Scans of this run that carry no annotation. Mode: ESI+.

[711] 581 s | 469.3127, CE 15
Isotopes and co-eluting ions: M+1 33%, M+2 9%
- Large: 469.3184 366.7188 331.0554 298.2800 145.1049
- Medium: 427.1850 355.1161 346.7865 329.2100 319.0283 311.3749 299.8409 297.0470 280.1217 251.2146 246.8678 228.9651 226.0445 200.8621 198.8697 184.0983 142.9488

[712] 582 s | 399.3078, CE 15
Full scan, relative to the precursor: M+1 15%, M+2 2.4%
- Large: 399.3045
- Medium: 381.2812 335.1433 330.1431 323.2005 310.3085 284.2620 283.2627 251.0746 202.8898 200.8652 199.0764 184.8881 176.8784 144.1009 107.0848

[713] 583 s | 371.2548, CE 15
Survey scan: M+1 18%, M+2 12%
- Large: 353.1983 293.1043 288.8433 288.1497 253.1253 250.1093 211.1464 204.9754 181.0273

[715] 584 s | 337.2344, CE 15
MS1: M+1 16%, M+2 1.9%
- Large: 337.2366 331.2480 326.9280 326.1825 319.3887 314.9626 303.0148 299.8897 296.9943 284.8536 278.8693 257.7727 255.1308 240.8226 229.0379 208.8319 201.1836 198.1363 192.0435 179.0768 154.9912 149.0939 146.0938 131.9779 126.8655 124.8640 120.0785 109.9134

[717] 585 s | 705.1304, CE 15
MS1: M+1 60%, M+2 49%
- Large: 705.1271
- Medium: 688.0305 644.3759 641.4378 639.3153 619.8236 590.6902 546.8214 522.8943 495.2643 473.7430 470.0160 453.4856 404.7503 397.4583 387.1359 374.7220 373.2311 354.8175 342.7759 330.4086 320.7924 268.8878 262.8363 259.0235 224.0307 216.8397 200.8636

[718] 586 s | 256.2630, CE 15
- Large: 256.2657 243.0620 241.1440 240.2659 209.0404 199.1232 195.1177 185.0699 184.0863 177.1214 173.8772 173.0701 147.0769 132.0675 128.1726

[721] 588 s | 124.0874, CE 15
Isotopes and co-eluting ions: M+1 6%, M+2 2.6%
- Large: 124.0867 122.5715 109.0773

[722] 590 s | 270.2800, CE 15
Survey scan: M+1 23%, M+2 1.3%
- Large: 227.1511 227.1328 214.1682 186.1277 186.1009 182.9316 182.0948 176.0628 173.1260 171.0930 171.0630 171.0500 159.0857 146.0733 145.1040 116.0478 113.0612

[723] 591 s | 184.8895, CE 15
- Large: 170.0920 162.1049 159.0904 158.0994 157.0919 155.0887

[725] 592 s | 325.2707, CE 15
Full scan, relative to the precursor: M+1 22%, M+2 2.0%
- Large: 325.2680 316.0595
- Medium: 320.9200 315.0753 314.3284 310.9164 295.8580 295.8019 294.8037 266.8732 252.7309 245.2839 243.2692 233.1447 229.0511 227.1663 197.9241 191.9800 191.9236 184.0724 177.1170 176.7856 174.8678 169.1092 162.0341 159.1316 158.0051 113.0886

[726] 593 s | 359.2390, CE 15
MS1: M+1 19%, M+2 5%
- Large: 359.2418
- Medium: 327.3007 326.9686 306.8562 229.2547 139.0848 138.1351
- Small: 351.2532 340.8270 340.7328 340.7004 339.0294 333.7753 329.3407 324.6516 302.1419 297.7217 285.1876 221.1046 215.7671 201.8654 192.1096 176.1063 169.0677 159.1574 145.8262

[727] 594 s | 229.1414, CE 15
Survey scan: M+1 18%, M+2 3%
- Large: 229.1404 214.1332 204.1089 203.0799 199.0973 174.1281 173.1085 173.0711 172.1583 172.0449 161.1228 149.1582 148.0878 132.0667 132.0425 115.0728

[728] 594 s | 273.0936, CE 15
- Large: 259.7692 258.1796 242.0816 234.0930 221.1068 206.1937 202.1365 180.0811 172.1137 171.1207 160.1091 115.0844
- Medium: 245.1569 203.0896 194.0918 180.0761 146.0982

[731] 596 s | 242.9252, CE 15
- Large: 227.1103 224.0674 219.1749 203.0929 200.1039 199.0943 197.7716 195.0807 188.1204 184.1143 171.0783 161.9505 157.0880 148.0882 131.0642 131.0589 130.0646 124.0861

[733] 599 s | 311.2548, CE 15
- Large: 311.2567 172.0527 123.1236
- Medium: 294.1353 285.1492 253.1112 243.1335 239.1765 216.7524 213.1368 213.1161 211.2048 202.0598 199.1125 189.1236 186.1157 176.0702 158.0852 156.0776 133.0627 125.0619 108.0448

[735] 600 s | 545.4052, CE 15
- Large: 545.4022
- Medium: 415.1001
- Small: 529.7106 519.6334 509.7331 504.5368 473.8384 460.9415 454.3569 436.0548 429.2554 414.1049 408.9633 389.0508 374.6510 351.7904 323.0737 322.8560 319.3706 314.2203 308.0561 307.8173 292.0807 292.0611 283.6937 249.1759 230.0178 170.9576

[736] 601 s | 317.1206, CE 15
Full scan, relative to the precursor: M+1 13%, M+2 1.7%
- Large: 317.1224 312.2953 286.9864 277.0698 274.0901 261.1315 251.2913 245.1352 233.0762 216.1386 197.0966 191.9765 184.8911 184.1092 182.0666 154.0688 143.0748 108.0697

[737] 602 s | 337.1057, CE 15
- Large: 297.1792 295.0112 278.1306 223.1134 210.1017 201.8605 200.8594 196.1146 184.8905 162.8022

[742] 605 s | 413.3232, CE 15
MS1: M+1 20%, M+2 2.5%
- Large: 413.3208
- Medium: 384.2849 374.1599 326.9689 301.0690 262.1438 225.9822 224.1193 218.8315 184.9821 143.0849 125.9652

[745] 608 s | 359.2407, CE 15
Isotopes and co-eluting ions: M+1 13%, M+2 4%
- Large: 359.2408
- Medium: 315.1419 259.1821 224.0252 216.8413 213.1667 135.0605
- Small: 182.0831

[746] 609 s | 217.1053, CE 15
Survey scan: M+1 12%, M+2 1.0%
- Large: 203.1215 200.1176 183.0867 177.0998 176.0483 175.0985 173.1122 150.1154 149.0942 147.1048 143.0749 136.0853 132.0642 125.0814 118.0625 117.0568 115.0509 109.1259 106.0520

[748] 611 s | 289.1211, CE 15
- Large: 289.1241 267.0589 261.0575 251.2662 251.1119 251.0416 250.0461 249.0466 249.0271 235.1403 235.1101 232.0794 203.1248 201.1149 190.1611 188.0453 176.9783 157.0378 151.1225 148.1138 147.0902 145.0097 138.1180 134.9785 123.9090 114.0302 107.9870
- Medium: 145.0054

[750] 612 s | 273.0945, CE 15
- Large: 261.8134 258.1276 253.7331 253.1446 251.9328 247.9831 246.0081 236.8028 234.8962 230.1671 221.1069 220.1310 205.0061 203.8618 200.1381 194.9317 194.2008 192.9078 191.2146 184.1222 181.0921 157.0912 133.1044 130.0651 121.0472 115.0189 105.0081 102.0196

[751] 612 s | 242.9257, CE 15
- Large: 237.0120 227.1138 218.1247 211.7739 202.1365 199.1185 193.1986 187.0820 185.1031 172.0866 171.0903 164.1435 160.0746 152.1250 148.0899 133.0784 132.0791 129.9613 122.0977 120.0556 118.9789

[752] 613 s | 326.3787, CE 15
- Large: 326.3795 284.8981 284.2957 240.2667 240.0895
- Medium: 284.3543 273.1177 267.1517 215.1243 201.0575 174.8643 146.0948 104.8769

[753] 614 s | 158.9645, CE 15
- Large: 157.0857 145.0734 144.0801 143.0723 142.0620 132.0910

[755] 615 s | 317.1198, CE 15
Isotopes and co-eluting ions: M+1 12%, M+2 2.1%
- Large: 317.1180 313.1189 311.0705 308.2286 298.1903 295.9317 293.9008 291.7338 275.2745 246.0874 227.2516 227.2356 224.9550 208.0211 203.8712 202.0675 199.1315 195.2186 171.0129 168.0755 165.9031 162.0703 148.1910 142.1506 130.9686 130.9129 115.9953 114.9937

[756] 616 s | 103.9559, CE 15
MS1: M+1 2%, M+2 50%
- Large: 102.6990

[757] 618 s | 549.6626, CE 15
- Large: 489.4388 351.2479 348.9521 278.8448 256.1441 254.9260 244.8919 214.9056 137.0085 112.8998 106.9513

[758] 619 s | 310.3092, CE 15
- Large: 291.2411 195.1418 181.9371 181.0891 178.0793 175.0376 166.0875 157.0789 145.0879 129.0744

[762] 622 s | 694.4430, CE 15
- Large: 694.4377
- Medium: 678.3137 660.4208 659.4107 658.9049 658.4002 628.9012 628.4082 549.2734 531.4484 528.1272 464.5063 462.2755 462.2311 423.1648 388.8398 385.9424 368.1028 363.1491 359.7223 350.8040 345.1402 332.0188 289.9186 285.0901 256.8160 252.8783 196.1021

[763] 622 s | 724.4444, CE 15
- Large: 671.6497 663.9616 658.6202 657.4880 650.4255 628.4856 606.3782 603.0837 601.4575 555.1439 553.5537 551.1979 527.1583 502.5132 490.8150 453.1045 452.7370 438.3309 419.8924 416.8119 384.7556 340.1522 300.1501 242.9247 235.9002 226.9558 226.9492 158.9617

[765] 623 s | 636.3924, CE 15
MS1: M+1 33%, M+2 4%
- Large: 636.3969 636.3854
- Medium: 606.3872 531.4794 514.6835 494.8062 464.2962 450.1413 437.8644 422.3129 405.3802 403.0945 383.4268 335.7982 310.3752 303.2896 302.1503 293.2145 280.7742 273.8021 267.8341 222.1257 218.1844 197.0695 190.0445 168.1169 162.1037 123.8501

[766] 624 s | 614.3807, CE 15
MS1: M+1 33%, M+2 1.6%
- Large: 614.3895 614.3789
- Medium: 504.2543 446.9767 422.4605 261.8404 123.9159
- Small: 588.8111 584.4280 581.3222 553.1889 545.8270 538.2859 483.4323 470.3125 460.0914 453.0488 437.3000 416.3616 414.0997 389.7351 283.8663 281.8994 268.9791 206.8923 178.1512 158.9681 154.8082

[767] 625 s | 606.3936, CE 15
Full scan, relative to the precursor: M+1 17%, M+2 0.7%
- Large: 606.3907
- Medium: 562.8694 560.7567 544.5538 538.0576 535.2375 529.3840 528.8754 507.8756 498.8806 487.3200 480.9142 447.3738 435.2068 407.2681 404.8299 392.1048 353.8304 329.0862 327.9812 290.1271 268.8442 262.7585 255.9795 255.1193 221.0907 166.9506 122.9251

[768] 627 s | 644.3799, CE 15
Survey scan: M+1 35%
- Large: 537.2256 526.4680 518.9708 477.1556 338.8345 329.0032 321.2112 286.8528 233.1078 219.1908 186.9453 174.9367 158.0307 122.9251

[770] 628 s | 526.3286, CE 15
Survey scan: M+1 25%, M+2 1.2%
- Large: 526.3242 511.3815 504.9297 491.5997 484.9726 471.0863 470.4385 465.3503 464.4892 463.9238 457.4413 454.2062 426.9182 425.1944 371.8571 365.9524 365.9337 362.1278 349.0043 343.7786 330.2957 298.7687 292.9154 249.7527 176.9485 168.2011 166.0847 108.1125

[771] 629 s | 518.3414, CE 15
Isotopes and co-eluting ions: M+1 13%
- Large: 518.3411
- Medium: 514.2094 507.9523 502.2247 487.3068 475.3114 454.9645 439.3152 438.1340 434.4632 424.2362 403.2512 378.0169 376.9675 376.3318 371.2671 349.9798 345.7222 339.0381 314.9295 296.6896 278.8586 158.9617 148.9635 147.0658 145.9435 138.8291 123.1167

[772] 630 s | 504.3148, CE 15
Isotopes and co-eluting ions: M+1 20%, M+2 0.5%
- Large: 473.6586 469.5147 462.2470 429.1804 383.2424 362.6706 361.6592 361.0848 342.2361 323.8685 304.7133 301.0440 291.9858 272.9359 232.8016 226.9063 218.8621 166.9478 109.1014

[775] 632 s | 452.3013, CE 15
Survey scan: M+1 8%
- Large: 452.2995 404.1045 398.0558 394.8053 370.6555 364.8168 356.1858 355.3438 354.4336 351.1871 350.1208 317.6858 316.1991 308.2217 297.8515 279.2748 249.2231 249.2134 246.7526 240.7344 214.9624 202.7636 197.0373 192.9416 184.8908 183.1035 150.0590 121.1041

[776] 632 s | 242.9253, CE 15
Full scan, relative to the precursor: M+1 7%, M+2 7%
- Large: 238.8236 230.1515 226.0775 213.0887 203.1142 194.9592 193.2277 188.0990 187.1292 184.8365 173.1218 171.0905 159.0931 154.0613 150.1914 126.0942 124.0872 108.0631
- Medium: 183.0961 182.0816

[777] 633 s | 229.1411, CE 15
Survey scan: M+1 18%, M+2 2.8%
- Large: 227.1237 214.1120 212.0417 203.2350 203.1423 174.1280 172.0890 171.0742 161.1187 160.0860 143.0878

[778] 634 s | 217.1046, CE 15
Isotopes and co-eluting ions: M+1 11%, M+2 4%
- Large: 217.1020 191.0625 177.1208 173.1088 168.0787 163.1323 151.0321 148.0737 147.0928 146.1349 146.0993 128.0615 119.0615

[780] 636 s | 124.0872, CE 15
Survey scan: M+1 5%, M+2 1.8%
- Large: 124.0867

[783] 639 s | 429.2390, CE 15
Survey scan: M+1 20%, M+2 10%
- Large: 415.1410 371.2393 313.3028 311.2891 252.1035 247.0720 228.1003 221.9782 218.0837 158.9650 119.0762

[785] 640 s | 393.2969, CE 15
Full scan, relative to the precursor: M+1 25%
- Large: 393.2973 385.8456 373.0103 372.0786 370.1085 366.4030 363.3506 360.2975 358.7190 354.9829 334.9176 334.1248 332.1704 306.1635 305.7167 303.1998 296.9243 271.8485 260.9500 216.1010 206.8497 155.1496 122.9276
- Medium: 384.3706 372.9646 316.8835 299.7506 229.8944

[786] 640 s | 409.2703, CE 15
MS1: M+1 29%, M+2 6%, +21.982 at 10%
- Large: 395.8309 381.8800 366.1082 364.8714 352.2148 343.1335 334.3087 319.9441 316.1273 307.9278 296.3282 255.0240 239.0073 221.1184 205.0081 203.0659 193.0342 100.0114

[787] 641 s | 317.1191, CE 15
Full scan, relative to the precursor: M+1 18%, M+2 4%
- Large: 317.1217 300.1920 278.1693 230.1600 219.0779
- Medium: 273.7226 148.1107

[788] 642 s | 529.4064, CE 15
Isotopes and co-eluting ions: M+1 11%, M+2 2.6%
- Large: 529.3996 509.6630 486.9350 433.6759 427.4287 212.0184 195.1021 184.8887 173.0959 132.9891 123.1179 117.0936 106.9538
- Medium: 486.6783 475.0573 397.4897 283.1175 282.9980 193.1220 186.9144 159.9626 124.9226 122.9251

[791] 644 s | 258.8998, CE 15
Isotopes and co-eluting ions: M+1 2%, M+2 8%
- Large: 217.1084 214.1062 201.1053 192.1345 190.0981 188.0936 186.1056 176.1439 175.0933 174.1254 161.1057 148.0869 134.0842 124.0895 119.0622 116.8570 108.0575 107.0412
- Medium: 257.0525 252.1350 237.0799 148.1112

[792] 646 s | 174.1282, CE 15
- Large: 160.0853 158.0967 149.1196 147.0938 145.0668 136.0980 135.1030 134.0812 130.0626 117.0583 115.0520 105.0593
- Medium: 148.1217 132.0806 122.0724 121.0785 119.9866

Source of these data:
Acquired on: Waters SYNAPT G2-S
